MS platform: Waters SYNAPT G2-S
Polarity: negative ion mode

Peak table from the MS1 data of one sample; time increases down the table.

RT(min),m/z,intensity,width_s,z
5.91,445.208,2.3e3,5,-
5.91,387.166,1.8e3,5,-
5.91,268.155,1.5e3,5,-
5.91,318.138,1.5e3,6,-
5.91,407.173,1.1e3,4,-
5.91,265.145,9.0e2,9,-
5.91,362.164,8.0e2,22,-
5.91,389.182,7.2e2,10,-
5.91,429.178,6.5e2,11,-
5.91,213.113,5.6e2,9,-
5.91,363.181,5.5e2,14,-
5.91,798.158,4.0e2,11,-
5.91,244.999,4.0e2,11,-
5.91,379.174,3.5e2,11,-
5.91,251.130,3.1e2,8,-
5.91,361.201,2.9e2,6,-
5.91,187.098,2.4e2,24,-
5.92,320.150,3.6e3,3,-
5.92,373.187,1.2e3,5,-
5.92,509.039,1.1e3,16,1
5.92,225.113,7.4e2,5,-
5.92,183.103,6.8e2,13,-
5.92,232.995,6.7e2,15,-
5.92,281.103,6.6e2,11,-
5.92,399.165,5.1e2,12,-
5.92,397.147,4.9e2,12,-
5.92,261.007,4.3e2,17,-
5.92,379.034,4.0e2,22,-
5.92,555.050,3.6e2,13,-
5.94,533.040,3.4e3,4,-
5.94,239.071,2.2e3,7,-
5.94,797.143,1.2e3,3,-
5.94,453.177,4.9e2,10,-
5.94,163.040,4.3e2,17,-
5.94,472.074,3.2e2,5,-
5.96,767.129,4.1e3,4,1
5.96,487.088,3.5e3,4,-
5.96,794.271,2.9e3,4,-
5.96,199.007,1.7e3,11,-
5.96,371.135,1.3e3,10,1
